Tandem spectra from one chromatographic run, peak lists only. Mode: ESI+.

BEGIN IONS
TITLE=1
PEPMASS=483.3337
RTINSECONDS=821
483.330 100
345.236 20
481.260 15
439.346 12
126.053 12
233.967 12
197.187 11
422.350 10
101.068 10
70.965 10
233.907 10
142.984 10
351.066 10
312.975 9
END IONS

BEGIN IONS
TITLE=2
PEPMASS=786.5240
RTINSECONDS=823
786.528 100
679.477 14
389.237 10
221.145 10
319.833 9
118.071 8
157.100 8
109.073 8
184.065 8
784.476 7
159.145 7
737.464 7
186.126 7
784.849 7
END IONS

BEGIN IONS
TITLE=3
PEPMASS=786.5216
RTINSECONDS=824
786.520 100
505.330 23
621.404 21
180.112 16
186.125 15
447.262 14
679.468 14
766.468 12
157.115 12
412.790 12
495.306 12
621.469 12
595.648 12
176.973 11
END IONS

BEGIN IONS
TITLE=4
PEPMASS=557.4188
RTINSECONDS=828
557.423 100
555.367 21
441.285 21
168.064 15
271.087 13
221.113 13
374.227 13
233.188 12
212.068 12
387.180 12
288.974 11
315.217 11
474.356 11
101.078 11
END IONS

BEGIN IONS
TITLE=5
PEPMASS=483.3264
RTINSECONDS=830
483.324 100
219.023 10
481.348 10
155.033 9
361.161 9
417.057 8
302.821 8
327.220 8
181.075 7
216.977 7
438.013 7
135.114 7
121.993 7
165.084 7
END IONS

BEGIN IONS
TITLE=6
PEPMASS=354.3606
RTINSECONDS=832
354.362 100
284.285 31
158.149 6
114.097 5
201.987 4
193.194 4
240.255 4
102.092 4
116.099 3
180.863 3
135.090 3
156.083 3
145.135 3
167.026 3
END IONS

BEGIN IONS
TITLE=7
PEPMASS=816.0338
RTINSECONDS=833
816.036 100
679.440 21
176.131 15
622.383 14
389.229 13
813.596 12
177.108 11
345.240 11
814.176 10
215.132 10
814.473 10
795.519 10
548.346 9
814.519 9
END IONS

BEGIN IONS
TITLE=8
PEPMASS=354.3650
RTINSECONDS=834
354.366 100
284.290 62
285.289 11
114.090 8
168.101 7
214.267 7
284.337 6
280.244 6
135.011 6
59.083 6
200.206 6
102.082 6
140.147 6
177.987 6
END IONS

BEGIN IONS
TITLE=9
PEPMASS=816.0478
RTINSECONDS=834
816.045 100
233.168 12
389.239 11
563.348 7
266.852 6
534.325 6
419.794 6
177.114 6
354.173 6
506.293 6
525.877 6
302.200 5
359.181 5
438.292 5
END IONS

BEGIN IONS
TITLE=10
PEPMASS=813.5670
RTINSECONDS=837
389.248 100
157.115 91
186.123 90
447.277 90
795.534 83
505.320 80
447.369 69
621.393 69
448.300 67
438.298 66
486.303 63
708.105 63
810.524 62
583.848 61
END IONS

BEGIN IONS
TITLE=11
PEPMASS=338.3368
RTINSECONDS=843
338.340 100
336.324 31
123.116 21
95.083 18
97.100 18
149.134 17
334.199 17
288.987 16
110.073 16
158.098 15
135.115 15
336.204 15
161.129 15
166.805 15
END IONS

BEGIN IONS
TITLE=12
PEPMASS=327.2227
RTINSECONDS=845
327.223 100
325.206 26
263.886 19
158.957 19
192.868 18
233.887 13
238.879 13
189.037 12
123.045 11
283.120 11
235.887 11
190.993 10
200.926 10
140.813 10
END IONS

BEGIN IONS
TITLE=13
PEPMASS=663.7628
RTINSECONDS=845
663.761 100
133.087 25
162.842 22
244.168 19
417.289 18
495.813 18
342.211 18
505.325 18
639.371 18
364.170 18
388.248 18
151.082 17
403.232 17
467.300 17
END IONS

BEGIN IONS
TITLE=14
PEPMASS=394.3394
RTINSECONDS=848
394.340 100
134.094 19
323.254 4
322.245 3
135.098 2
324.257 1
106.064 1
133.084 1
END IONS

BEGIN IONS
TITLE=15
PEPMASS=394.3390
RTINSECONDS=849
394.339 100
134.094 25
323.255 7
322.247 5
135.098 2
324.256 2
106.064 1
281.208 1
END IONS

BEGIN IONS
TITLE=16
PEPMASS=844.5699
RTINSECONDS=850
844.562 100
331.732 12
241.044 12
679.438 12
180.104 11
117.088 10
273.175 10
179.113 9
564.400 9
805.157 9
522.936 9
387.230 9
812.591 8
313.183 8
END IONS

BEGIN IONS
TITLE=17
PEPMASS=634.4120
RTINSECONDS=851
634.414 100
447.295 25
389.235 18
351.236 17
632.498 17
270.184 16
157.102 15
632.454 15
313.204 14
347.188 14
631.466 14
151.150 14
504.304 14
511.054 14
END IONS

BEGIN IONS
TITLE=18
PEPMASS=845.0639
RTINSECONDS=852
845.070 100
505.325 13
157.122 12
447.279 9
377.243 9
236.113 8
563.362 8
215.146 8
598.362 7
843.541 7
635.896 7
177.110 7
158.101 7
506.304 7
END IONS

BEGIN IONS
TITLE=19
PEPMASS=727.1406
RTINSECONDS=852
400.262 100
527.357 94
389.253 88
512.812 84
351.249 83
692.882 82
563.365 80
685.425 77
116.080 75
411.731 75
635.030 75
467.289 74
164.092 73
319.172 72
END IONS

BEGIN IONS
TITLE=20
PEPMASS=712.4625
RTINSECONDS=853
712.465 100
175.125 28
115.077 26
447.294 21
496.314 19
351.717 18
505.323 18
349.170 18
366.206 17
525.339 17
358.093 16
523.286 15
166.125 15
459.295 15
END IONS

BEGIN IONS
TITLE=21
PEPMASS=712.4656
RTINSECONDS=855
712.468 100
175.128 35
570.353 34
388.249 30
475.817 29
607.388 28
563.906 26
192.151 25
318.189 25
233.194 24
440.121 24
137.102 24
679.435 24
367.227 23
END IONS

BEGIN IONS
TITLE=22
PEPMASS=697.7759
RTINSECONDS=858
697.777 100
438.258 31
175.134 23
173.120 21
679.482 21
496.833 21
173.099 19
446.270 19
541.336 19
398.827 18
420.845 18
250.215 18
466.345 18
692.542 18
END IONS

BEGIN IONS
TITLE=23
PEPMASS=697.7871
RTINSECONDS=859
697.791 100
541.822 22
367.211 18
483.296 17
264.257 17
438.287 16
438.766 15
151.082 15
313.687 15
564.707 14
331.197 14
661.932 14
117.091 14
552.670 14
END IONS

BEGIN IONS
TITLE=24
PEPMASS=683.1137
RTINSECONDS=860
683.112 100
460.287 25
158.123 19
209.128 19
331.206 18
679.444 17
333.183 16
371.727 16
329.148 16
555.843 16
351.227 16
158.972 16
668.430 16
432.745 15
END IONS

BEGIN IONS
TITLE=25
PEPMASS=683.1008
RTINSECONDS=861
683.110 100
563.366 20
433.290 18
681.387 14
448.289 13
577.355 13
542.700 13
316.194 12
349.258 11
519.317 11
634.342 11
505.337 11
273.122 10
322.703 10
END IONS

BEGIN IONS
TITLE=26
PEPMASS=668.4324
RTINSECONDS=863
668.435 100
496.327 21
255.157 18
117.089 17
433.277 17
366.250 15
468.780 15
133.080 14
502.826 14
562.849 14
440.277 14
595.417 14
391.231 14
348.162 14
END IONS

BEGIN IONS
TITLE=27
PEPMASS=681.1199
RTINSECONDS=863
293.183 100
432.263 100
389.243 99
461.780 89
519.833 83
374.227 79
564.359 74
117.088 73
402.231 72
678.424 69
221.149 68
251.186 68
661.407 68
151.080 66
END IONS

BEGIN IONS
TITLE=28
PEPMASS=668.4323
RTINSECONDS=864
668.436 100
402.244 21
275.145 19
613.381 19
555.340 17
352.206 15
99.084 14
389.241 13
108.080 13
390.242 12
467.788 12
409.246 12
666.453 12
322.192 12
END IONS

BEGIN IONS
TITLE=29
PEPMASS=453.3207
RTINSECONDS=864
187.032 100
188.034 23
453.316 21
298.215 17
451.211 17
381.306 16
190.998 15
205.085 14
137.022 14
388.168 13
189.027 13
155.021 12
413.245 12
97.066 11
END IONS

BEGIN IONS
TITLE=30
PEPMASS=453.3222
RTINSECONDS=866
187.031 100
453.319 14
188.037 8
187.069 7
189.039 7
450.400 4
175.176 4
264.111 4
225.953 4
185.882 3
237.070 3
301.133 3
143.160 3
139.007 3
END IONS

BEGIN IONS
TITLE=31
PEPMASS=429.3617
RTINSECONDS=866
165.086 100
163.108 32
191.104 28
205.115 24
167.063 21
177.085 20
203.106 19
192.142 17
149.091 15
427.307 15
429.361 14
166.093 13
331.257 12
158.960 12
END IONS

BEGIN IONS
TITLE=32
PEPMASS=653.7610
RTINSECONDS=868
653.765 100
603.385 27
388.753 21
463.238 17
489.302 14
371.239 13
515.051 13
447.277 12
517.282 12
533.353 12
417.256 12
108.080 12
463.269 11
187.035 11
END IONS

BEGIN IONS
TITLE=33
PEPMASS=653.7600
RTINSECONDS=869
653.763 100
273.171 29
579.389 25
133.085 19
375.337 18
432.281 17
186.115 16
201.125 16
417.756 16
438.798 16
446.266 16
595.564 16
505.822 16
191.123 15
END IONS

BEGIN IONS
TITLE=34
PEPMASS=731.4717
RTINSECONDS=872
449.301 100
389.224 93
697.408 89
360.207 77
315.196 76
564.359 72
721.462 72
273.324 69
512.673 66
424.254 65
425.258 65
168.100 65
350.699 65
447.263 63
END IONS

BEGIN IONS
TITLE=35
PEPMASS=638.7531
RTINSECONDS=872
638.750 100
317.204 27
389.243 25
157.096 23
139.065 23
423.092 22
453.281 21
314.202 21
560.365 21
465.694 20
235.150 20
366.713 20
512.349 20
294.225 19
END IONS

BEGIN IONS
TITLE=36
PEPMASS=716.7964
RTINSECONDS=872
716.793 100
541.341 19
395.236 19
424.753 19
375.231 18
429.261 18
194.115 16
260.148 15
310.839 15
469.287 15
409.242 15
410.255 15
600.378 15
208.136 14
END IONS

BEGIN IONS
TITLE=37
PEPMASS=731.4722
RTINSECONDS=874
731.468 100
424.267 19
407.218 17
371.223 16
505.321 14
506.308 13
447.275 12
157.105 12
175.134 11
362.194 11
418.753 11
402.242 11
592.844 11
337.708 11
END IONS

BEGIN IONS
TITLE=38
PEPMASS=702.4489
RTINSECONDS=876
702.455 100
447.281 29
313.177 21
438.269 20
505.310 20
563.325 20
526.839 19
446.278 19
210.113 17
432.254 17
375.008 16
285.806 15
621.432 15
232.094 14
END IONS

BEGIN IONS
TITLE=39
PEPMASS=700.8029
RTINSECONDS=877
175.125 100
395.747 100
679.447 89
571.166 69
273.180 67
698.466 64
476.282 62
461.284 61
561.827 60
621.620 60
467.316 59
526.339 59
409.747 58
433.276 58
END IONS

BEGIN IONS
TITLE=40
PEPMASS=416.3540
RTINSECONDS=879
151.071 100
150.064 33
416.357 27
191.108 17
152.074 15
192.114 13
163.074 12
134.984 11
179.970 11
272.163 11
291.070 11
300.140 11
145.093 10
230.034 10
END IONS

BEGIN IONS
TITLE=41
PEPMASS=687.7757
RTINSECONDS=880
687.781 100
331.202 38
505.319 34
157.096 33
584.384 30
424.274 30
433.238 29
381.728 28
308.670 28
439.254 28
413.142 27
606.305 27
657.316 27
546.352 26
END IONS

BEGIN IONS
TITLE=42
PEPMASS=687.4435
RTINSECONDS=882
687.444 100
175.129 13
540.006 13
438.255 12
681.439 12
382.210 12
681.390 12
285.149 12
410.263 12
517.330 12
527.310 12
177.116 12
344.190 11
435.920 11
END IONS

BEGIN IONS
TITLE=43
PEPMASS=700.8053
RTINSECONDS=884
117.092 100
519.820 64
273.167 45
679.453 44
548.343 43
209.122 42
158.090 41
329.218 41
445.269 40
597.358 40
310.878 39
353.179 39
467.348 38
150.098 38
END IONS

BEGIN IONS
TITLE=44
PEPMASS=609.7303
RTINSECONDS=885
609.734 100
467.807 29
369.108 23
205.016 21
438.280 20
158.954 20
234.961 19
244.175 19
345.230 18
438.114 18
488.333 18
503.313 18
582.368 18
537.298 17
END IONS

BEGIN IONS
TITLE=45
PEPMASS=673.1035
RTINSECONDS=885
673.096 100
673.103 97
115.072 26
447.281 20
417.241 19
669.394 19
417.789 18
621.416 17
158.975 17
163.008 16
409.265 16
518.799 16
417.737 16
474.274 16
END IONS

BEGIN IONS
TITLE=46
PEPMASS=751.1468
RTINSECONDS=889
751.138 100
749.495 25
482.279 20
704.456 19
255.154 18
721.000 18
748.222 18
209.114 17
319.160 17
547.345 17
587.350 17
598.901 17
223.139 17
360.204 17
END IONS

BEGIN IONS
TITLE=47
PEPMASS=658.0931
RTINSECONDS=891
658.094 100
425.274 14
424.247 13
505.311 13
158.963 12
337.190 12
289.130 11
473.353 11
635.867 11
147.092 11
489.318 11
503.289 11
523.324 10
601.514 10
END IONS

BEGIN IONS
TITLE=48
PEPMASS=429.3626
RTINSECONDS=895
165.086 100
163.106 39
177.084 38
158.961 37
205.117 33
166.084 33
191.106 25
429.361 21
187.099 20
137.092 19
107.088 15
427.312 14
177.123 14
187.002 14
END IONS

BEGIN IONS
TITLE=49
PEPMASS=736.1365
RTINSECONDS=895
736.144 100
331.214 13
537.302 13
329.680 13
389.247 13
260.161 12
541.335 12
447.282 12
664.409 12
115.076 12
438.251 12
373.238 12
719.168 12
607.399 11
END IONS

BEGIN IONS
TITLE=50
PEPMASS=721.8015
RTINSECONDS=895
721.794 100
482.294 22
490.802 20
117.081 18
446.264 18
186.117 16
635.867 16
467.803 16
223.131 15
389.239 15
583.870 15
244.144 14
274.788 14
491.276 14
END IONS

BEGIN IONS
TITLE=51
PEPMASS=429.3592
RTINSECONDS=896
165.085 100
205.117 26
163.112 18
219.134 14
201.122 14
177.090 13
164.077 12
151.067 12
149.089 11
191.100 10
159.112 10
303.227 9
165.158 9
187.106 9
END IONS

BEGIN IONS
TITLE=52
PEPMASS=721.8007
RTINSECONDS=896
721.798 100
490.293 20
301.180 20
432.258 18
607.514 17
482.783 16
719.199 16
666.441 16
259.155 15
417.261 15
197.113 15
719.691 15
215.144 15
395.093 15
END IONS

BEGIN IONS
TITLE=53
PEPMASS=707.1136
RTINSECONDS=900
707.117 100
447.270 22
301.203 20
637.889 18
297.201 18
244.165 17
540.321 17
679.445 15
430.254 15
532.302 15
563.358 15
380.209 14
277.188 14
294.152 14
END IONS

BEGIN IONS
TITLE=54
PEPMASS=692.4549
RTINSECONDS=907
692.461 100
373.236 15
366.725 14
233.178 13
690.908 13
591.387 13
522.133 13
526.110 13
496.301 12
525.322 12
175.127 12
358.221 12
489.296 12
390.249 12
END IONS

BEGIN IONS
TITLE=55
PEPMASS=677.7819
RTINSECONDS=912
677.782 100
672.076 20
447.297 18
133.092 18
374.219 16
627.420 16
675.445 15
675.636 15
351.715 15
455.023 15
343.207 15
266.170 14
555.848 14
313.187 14
END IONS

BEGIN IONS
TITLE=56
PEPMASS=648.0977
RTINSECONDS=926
648.102 100
144.107 14
142.948 12
273.187 12
495.319 12
164.912 12
343.218 12
467.277 12
509.240 11
564.352 11
629.073 11
473.983 11
342.228 11
604.431 11
END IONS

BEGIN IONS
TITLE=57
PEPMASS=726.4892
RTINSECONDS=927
726.482 100
497.306 20
157.121 14
322.692 14
206.134 13
411.269 13
410.744 12
391.198 12
132.994 12
352.690 12
505.317 12
422.183 12
337.198 11
497.347 11
END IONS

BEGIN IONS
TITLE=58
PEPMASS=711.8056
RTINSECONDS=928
711.805 100
446.296 21
373.219 20
402.133 20
621.023 19
157.099 18
409.257 17
496.245 17
663.791 17
172.106 17
321.729 17
359.218 17
495.256 17
233.171 15
END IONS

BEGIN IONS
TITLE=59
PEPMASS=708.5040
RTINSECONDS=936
495.260 100
607.390 90
663.437 74
551.326 67
608.392 67
664.440 59
496.263 45
552.325 44
497.265 37
439.210 35
553.338 27
440.211 23
665.453 22
405.242 21
END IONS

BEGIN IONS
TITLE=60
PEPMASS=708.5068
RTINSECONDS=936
607.386 100
551.322 74
495.265 66
663.449 56
608.403 42
552.329 39
664.456 31
553.342 23
439.187 19
505.826 18
663.505 18
563.044 15
432.268 15
223.141 15
END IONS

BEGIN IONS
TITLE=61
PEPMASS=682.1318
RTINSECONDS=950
682.134 100
489.323 28
402.230 22
596.899 22
409.283 22
583.902 18
342.211 18
605.887 17
177.114 17
677.828 17
475.965 16
678.402 16
177.135 15
470.283 15
END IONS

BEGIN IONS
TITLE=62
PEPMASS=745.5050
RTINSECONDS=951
745.512 100
117.089 68
500.324 50
352.208 47
332.243 45
504.312 44
640.420 42
400.760 42
454.288 42
555.387 41
395.240 40
439.342 40
439.276 39
366.732 38
END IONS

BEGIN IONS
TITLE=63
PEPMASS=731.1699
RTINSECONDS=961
731.175 100
446.284 15
361.288 14
342.217 13
467.790 13
342.184 12
409.258 12
343.100 12
529.467 12
475.313 11
186.123 11
405.280 10
708.011 10
115.078 10
END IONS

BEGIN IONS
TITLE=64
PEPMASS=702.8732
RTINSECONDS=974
226.955 100
158.965 22
362.932 16
430.920 13
294.942 8
227.952 8
228.966 4
226.906 3
433.300 3
289.908 3
363.931 3
END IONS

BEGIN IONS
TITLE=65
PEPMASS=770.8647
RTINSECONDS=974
226.954 100
362.930 33
158.967 22
430.921 18
227.959 7
294.944 7
498.921 6
362.993 5
302.239 5
431.908 4
242.937 4
770.870 4
500.174 3
151.175 3
END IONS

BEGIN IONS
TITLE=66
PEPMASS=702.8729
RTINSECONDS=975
226.952 100
158.967 26
294.946 19
362.925 18
430.916 7
140.072 6
166.133 6
583.892 6
157.117 6
280.898 6
532.692 6
189.110 6
133.106 5
184.076 5
END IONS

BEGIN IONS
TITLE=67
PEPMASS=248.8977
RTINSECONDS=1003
115.959 100
133.970 29
113.965 20
97.967 18
116.961 17
148.102 15
184.962 15
201.048 14
174.896 14
164.996 13
177.050 13
137.927 12
182.100 12
180.884 11
END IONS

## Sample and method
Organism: Homo sapiens
Acquired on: maXis
Study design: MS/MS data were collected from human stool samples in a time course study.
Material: stool
Method: maXis instrument, MS/MS
Data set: Human Stool Study from Human Stool
